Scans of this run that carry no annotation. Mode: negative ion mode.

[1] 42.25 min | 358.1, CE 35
m/z,norm. int.
312.1,100
288.8,18
290.8,4
289.8,2
313.0,1
298.9,1

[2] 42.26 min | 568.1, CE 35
m/z,norm. int.
347.9,100
304.1,26
207.0,19
520.7,9
500.8,8
359.2,8
521.9,5
349.0,5
548.3,5
523.0,4
511.2,3
499.7,3
323.1,3
219.1,3
485.3,2
550.0,2
498.6,2
237.0,2
404.7,2
407.3,1
450.2,1
406.1,1

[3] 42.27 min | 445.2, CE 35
m/z,norm. int.
399.0,100
347.9,35
400.1,25
178.9,17
220.9,13
223.1,13
376.9,8
397.8,8
387.1,5
304.0,5
348.9,5
221.9,5
304.9,4
426.1,4
401.0,4
357.7,3
323.0,3
355.0,3
421.4,3
281.4,2
419.2,2
375.0,2

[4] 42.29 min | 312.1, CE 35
m/z,norm. int.
178.0,100
297.0,74
135.0,48
176.0,18
298.0,16
177.0,15
270.1,14
148.0,11
179.0,7
136.1,6
253.0,6
190.1,5
191.0,5
149.1,4
242.7,4
134.1,4
192.0,3
175.1,3
295.9,3
132.9,2
271.2,2
254.1,2

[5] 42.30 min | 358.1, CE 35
m/z,norm. int.
312.1,100
288.8,14
290.9,2
289.9,2

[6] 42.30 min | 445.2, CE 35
m/z,norm. int.
399.1,100
347.8,34
400.1,31
179.0,16
376.8,11
220.9,9
222.9,7
348.9,7
304.8,7
397.7,5
378.0,4
355.0,3
402.2,3
375.8,3
288.9,2
364.9,2
427.7,2
415.3,2
425.3,2
388.6,1
162.8,1
291.0,1

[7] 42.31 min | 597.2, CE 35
m/z,norm. int.
550.8,100
552.0,21
509.0,21
467.0,14
529.0,5
510.1,4
467.9,3
528.2,2
579.1,2
460.9,1
549.2,1

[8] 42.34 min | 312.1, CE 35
m/z,norm. int.
178.0,100
297.0,84
135.0,50
176.0,14
147.9,13
298.1,13
270.1,12
179.0,12
176.9,12
253.1,7
149.0,6
190.9,5
190.0,5
135.9,4
242.7,3
192.1,2
134.0,2
174.8,2
133.0,2
254.1,2
271.1,2
239.1,1

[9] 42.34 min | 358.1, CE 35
m/z,norm. int.
312.1,100
288.8,13
312.8,2
290.9,2
289.8,1

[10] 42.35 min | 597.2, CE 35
m/z,norm. int.
550.9,100
552.0,19
509.0,17
466.9,11
510.1,3
528.7,2
549.7,2
527.8,2
468.1,1
461.0,1

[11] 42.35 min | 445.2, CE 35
m/z,norm. int.
399.0,100
347.9,43
400.1,20
398.4,19
220.9,18
178.9,17
376.9,12
223.1,8
304.8,8
388.8,8
348.9,7
222.3,7
401.3,7
402.2,6
354.9,6
350.1,5
376.2,5
323.1,4
427.9,4
386.6,4
426.6,3
322.5,3

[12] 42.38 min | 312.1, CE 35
m/z,norm. int.
178.0,100
296.9,79
134.9,54
177.0,18
179.1,13
297.9,13
148.0,13
176.0,12
270.1,10
135.9,7
253.0,5
191.1,5
190.0,5
149.0,4
242.8,3
175.0,3
134.0,3
254.0,2
133.0,2
192.0,2
160.0,2
271.1,2

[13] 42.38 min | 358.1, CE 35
m/z,norm. int.
312.1,100
288.9,14
291.0,2
313.0,2
290.0,1
299.0,1

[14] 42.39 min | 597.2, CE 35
m/z,norm. int.
550.8,100
551.9,19
509.0,18
466.9,11
509.9,3
468.0,2
528.7,2
323.2,2
527.7,1
460.8,1

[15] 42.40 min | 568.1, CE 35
m/z,norm. int.
347.9,100
207.0,19
304.1,17
520.9,6
521.8,5
500.4,5
469.6,4
349.0,3
218.9,2
499.1,2
501.1,2
437.2,2
305.1,2
343.6,2
431.8,2
377.3,2
538.0,2
424.8,1
359.3,1
482.7,1
524.7,1
509.1,1

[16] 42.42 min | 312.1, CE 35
m/z,norm. int.
178.0,100
296.9,92
134.9,63
298.2,18
270.0,18
177.0,15
175.9,14
179.0,12
148.0,12
136.1,9
253.1,7
242.8,5
254.0,5
149.1,4
133.0,4
190.1,4
191.2,3
134.0,3
174.9,3
150.0,2
271.0,2
266.8,2

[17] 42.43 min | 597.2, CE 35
m/z,norm. int.
550.8,100
551.9,23
508.9,16
466.9,13
509.8,4
468.0,3
460.9,1
528.9,1

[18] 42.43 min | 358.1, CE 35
m/z,norm. int.
312.0,100
288.8,24
290.9,3
289.9,3
313.0,2
299.0,1

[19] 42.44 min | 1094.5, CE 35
m/z,norm. int.
1048.3,100

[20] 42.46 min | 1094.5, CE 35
m/z,norm. int.
1048.3,100

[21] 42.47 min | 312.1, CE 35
m/z,norm. int.
178.0,100
297.0,78
134.9,53
176.1,14
298.1,14
177.0,13
148.0,12
243.0,10
179.1,10
270.1,10
136.0,6
253.0,6
190.1,6
191.1,5
149.0,5
133.0,3
271.0,3
174.9,3
192.0,2
254.2,2
266.9,1

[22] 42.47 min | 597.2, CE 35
m/z,norm. int.
550.9,100
509.0,23
551.9,22
550.2,14
467.0,14
510.0,5
460.8,3
467.9,2
209.1,2
552.9,1
449.0,1

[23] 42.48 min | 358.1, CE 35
m/z,norm. int.
312.1,100
288.9,41
290.8,9
289.8,5
313.0,3
298.9,3
341.0,2
310.8,2

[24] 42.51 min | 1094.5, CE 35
m/z,norm. int.
1048.3,100

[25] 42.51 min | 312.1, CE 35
m/z,norm. int.
178.0,100
296.9,78
135.0,51
242.9,18
177.1,17
298.0,15
176.0,15
270.1,12
148.0,10
253.0,9
179.1,8
136.1,6
175.0,5
134.4,5
149.0,4
190.1,4
191.1,4
160.0,3
192.2,2
271.2,2
244.9,2
132.9,2

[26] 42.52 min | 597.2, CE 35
m/z,norm. int.
550.9,100
551.9,22
508.9,15
466.9,13
509.8,4
467.9,4
460.7,4
529.0,2
553.2,2
323.0,2
528.0,1
581.4,1

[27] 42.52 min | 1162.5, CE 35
m/z,norm. int.
1116.1,100
1048.5,3

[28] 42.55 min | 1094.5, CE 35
m/z,norm. int.
1048.3,100

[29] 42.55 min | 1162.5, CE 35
m/z,norm. int.
1116.1,100
1048.4,3
1070.2,2
1094.2,1

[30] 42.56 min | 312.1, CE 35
m/z,norm. int.
178.0,100
297.0,77
135.0,54
242.9,28
298.1,18
176.0,15
177.0,15
270.2,10
253.1,9
179.1,7
147.9,7
267.0,5
136.0,5
174.9,5
191.1,4
269.0,4
254.2,3
243.7,3
192.1,3
182.8,3
221.0,3
161.2,3

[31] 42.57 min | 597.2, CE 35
m/z,norm. int.
550.9,100
509.0,21
552.0,13
467.0,13
460.9,7
528.6,7
468.1,3
509.8,3
527.9,2
461.8,2
459.6,2
512.4,2
323.2,2
209.2,2
537.0,2
454.3,2
420.7,1
505.6,1
581.6,1
271.2,1
370.2,1
553.1,1

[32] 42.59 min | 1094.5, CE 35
m/z,norm. int.
1048.3,100

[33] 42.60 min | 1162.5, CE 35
m/z,norm. int.
1116.1,100
1048.4,2
1070.3,2
1094.1,2
1117.0,1

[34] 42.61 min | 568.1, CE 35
m/z,norm. int.
347.9,100
304.0,26
206.9,18
500.9,8
520.9,7
521.9,5
544.5,5
348.9,4
523.1,3
430.9,2
498.9,2
511.0,2
499.8,2
432.8,2
218.9,2
484.6,2
304.8,2
550.9,2
527.2,1
507.0,1
549.2,1
377.9,1

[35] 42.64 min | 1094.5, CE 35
m/z,norm. int.
1048.3,100

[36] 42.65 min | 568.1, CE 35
m/z,norm. int.
347.8,100
207.1,15
304.1,13
522.6,6
521.9,5
501.0,5
523.4,3
524.7,3
520.5,2
500.2,2
348.6,2
498.5,2
416.0,2
218.8,2
549.1,2
432.7,2
506.5,2
440.8,1
550.6,1
499.1,1
485.0,1
510.8,1

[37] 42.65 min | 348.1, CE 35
m/z,norm. int.
304.0,100
207.0,99
290.9,29
305.0,20
208.1,14
291.9,3
292.9,1
209.1,1
281.0,1

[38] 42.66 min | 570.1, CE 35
m/z,norm. int.
347.9,100
349.0,30
523.9,19
206.9,14
304.1,14
502.8,11
349.8,5
484.7,5
513.0,5
522.6,5
525.0,4
500.9,4
305.1,4
311.0,3
501.7,3
432.5,3
397.3,3
221.1,2
551.2,2
510.4,2
469.1,2
208.1,1

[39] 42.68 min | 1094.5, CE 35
m/z,norm. int.
1048.3,100

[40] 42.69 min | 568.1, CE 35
m/z,norm. int.
347.8,100
207.1,23
304.1,18
500.5,8
348.9,6
523.2,5
498.7,4
322.9,4
521.3,3
324.8,3
504.1,3
545.3,3
507.8,3
509.0,3
510.9,2
522.2,2
208.0,2
567.8,2
219.1,1
524.9,1
368.9,1
487.1,1

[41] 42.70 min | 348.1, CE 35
m/z,norm. int.
304.0,100
207.0,98
290.8,30
305.0,19
208.0,13
291.9,3
280.8,1
306.1,1

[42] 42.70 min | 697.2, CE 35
m/z,norm. int.
593.0,100
652.9,98
599.3,82
347.7,75
651.3,74
600.3,49
618.8,47
207.0,33
304.1,27
541.3,26
537.8,25
619.8,25
629.7,24
638.9,22
628.6,18
594.2,16
654.3,15
640.2,15
574.9,14
492.6,13
581.9,12
627.5,12

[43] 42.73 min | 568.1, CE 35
m/z,norm. int.
347.8,100
207.0,19
304.1,17
500.9,6
521.6,4
219.0,4
500.1,3
510.9,3
551.0,3
348.9,3
430.7,3
523.6,2
525.6,2
520.3,2
548.8,2
522.7,2
483.8,1
411.3,1
507.3,1
498.6,1
414.3,1
544.4,1

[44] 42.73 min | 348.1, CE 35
m/z,norm. int.
304.0,100
207.0,99
290.9,29
305.1,19
207.9,14
292.9,3
291.8,2
281.0,2
320.9,1

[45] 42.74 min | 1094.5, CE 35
m/z,norm. int.
1048.3,100
1046.8,7
1075.1,2
1070.7,1
1048.9,1

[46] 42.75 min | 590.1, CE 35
m/z,norm. int.
304.2,100
448.9,88
522.8,74
531.9,67
207.0,61
544.0,28
542.7,26
449.9,26
532.9,14
545.9,14
570.8,11
499.2,10
544.9,10
541.8,10
522.1,9
572.8,9
484.8,9
496.8,8
452.8,7
305.1,7
208.0,7
530.9,7

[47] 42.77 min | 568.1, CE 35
m/z,norm. int.
348.0,100
304.2,25
207.1,25
347.2,8
349.0,8
521.9,6
218.8,5
499.1,5
432.8,5
500.3,4
520.7,4
524.1,4
510.8,4
521.3,3
430.5,3
523.1,3
501.1,3
364.4,3
508.9,2
525.1,2
417.2,2
484.9,2

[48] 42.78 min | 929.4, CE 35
m/z,norm. int.
883.1,100
865.4,8
860.0,1
884.3,1

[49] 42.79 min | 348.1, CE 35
m/z,norm. int.
304.0,100
207.0,95
290.9,27
304.9,17
208.0,13
291.9,2
292.8,2

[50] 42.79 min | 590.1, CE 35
m/z,norm. int.
522.8,100
207.0,100
448.9,90
532.0,78
304.0,69
449.8,27
543.9,19
531.3,18
533.0,18
541.8,18
520.9,16
453.0,11
208.1,9
542.8,8
498.3,7
496.6,7
566.8,6
305.0,5
551.0,5
526.1,5
568.4,5
547.7,5

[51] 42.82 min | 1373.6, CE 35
m/z,norm. int.
1065.3,100
1066.4,43
1047.3,22
1048.5,10
933.3,7
885.3,6
1107.3,4
934.4,3
915.3,3
1108.4,2
1241.4,2
1209.4,2
1211.4,2
903.4,2
1212.4,2
1210.6,1
886.5,1
904.4,1
753.2,1
771.4,1

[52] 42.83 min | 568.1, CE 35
m/z,norm. int.
347.9,100
207.1,18
304.1,14
521.9,8
524.8,7
349.0,5
508.9,4
522.9,4
520.9,3
218.9,3
433.0,3
506.2,2
500.8,2
525.5,2
322.9,2
361.0,2
463.1,1
304.9,1
346.3,1
375.3,1
530.0,1
500.0,1

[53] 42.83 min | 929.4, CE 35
m/z,norm. int.
883.2,100
882.0,8
865.4,8
825.9,2
798.7,1
884.2,1

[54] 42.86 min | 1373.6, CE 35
m/z,norm. int.
1065.4,100
1066.3,46
1047.3,25
1048.3,10
933.3,6
885.3,5
1107.3,4
915.4,3
934.4,3
1108.4,2
1209.3,2
903.4,2
886.4,2
1211.4,2
1241.3,1
771.5,1
904.4,1

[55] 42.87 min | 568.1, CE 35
m/z,norm. int.
347.9,100
207.0,25
304.1,18
349.0,6
524.7,5
520.9,4
500.9,4
521.9,4
208.2,4
219.0,3
299.0,3
511.0,2
551.1,2
518.3,2
509.9,2
522.9,2
430.5,2
432.5,1
479.9,1
482.2,1
505.2,1
499.2,1

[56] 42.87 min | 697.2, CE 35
m/z,norm. int.
599.4,100
348.0,71
593.1,68
619.1,64
640.8,45
652.5,44
600.3,43
653.2,40
651.4,36
594.1,32
654.0,30
629.8,28
628.9,26
538.1,24
649.7,23
207.1,20
601.6,19
639.0,15
620.2,12
304.1,12
464.0,12
650.7,12

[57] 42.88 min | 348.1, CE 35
m/z,norm. int.
206.9,100
304.0,97
290.9,28
305.1,18
208.0,13
292.9,3
291.9,2
209.0,2
306.1,1
320.9,1
280.9,1

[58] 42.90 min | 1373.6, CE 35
m/z,norm. int.
1065.3,100
1066.3,43
1047.3,25
1048.4,10
933.3,8
885.4,5
1107.3,5
915.4,3
934.4,2
903.4,2
1209.4,2
886.4,2
1108.5,2
1241.4,2
771.3,2
1242.4,1
1211.4,1
904.5,1
753.2,1

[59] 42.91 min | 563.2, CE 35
m/z,norm. int.
519.0,100
494.7,5
515.7,4
495.7,1
493.3,1
426.9,1
520.1,1
478.0,1

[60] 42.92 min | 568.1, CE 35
m/z,norm. int.
347.9,100
207.0,30
304.1,17
521.6,10
500.7,6
432.4,3
520.9,3
498.9,3
549.0,3
325.0,3
349.1,3
544.9,3
484.4,2
524.8,2
550.6,2
218.8,2
506.2,2
519.8,2
500.0,2
511.1,2
345.1,2
475.2,2

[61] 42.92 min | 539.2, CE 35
m/z,norm. int.
495.0,100
348.7,5
496.9,3
521.2,2
471.8,2
480.0,2
469.8,2
316.8,1
520.5,1
492.8,1
411.2,1
435.2,1

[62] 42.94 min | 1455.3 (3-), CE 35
m/z,norm. int.
1422.8,100
1434.0,100
1427.6,98
1416.6,81
1433.1,64
1426.8,63
1412.5,61
1421.9,58
1434.9,56
1418.9,55
1419.8,51
1432.1,45
1429.2,36
1428.5,35
1411.5,35
1423.6,34
1413.3,34
1405.4,34
1417.5,32
1425.9,30
1437.5,28
1407.9,23

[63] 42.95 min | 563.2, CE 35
m/z,norm. int.
519.0,100
515.8,3
494.2,2
495.1,2
543.8,2
520.1,1
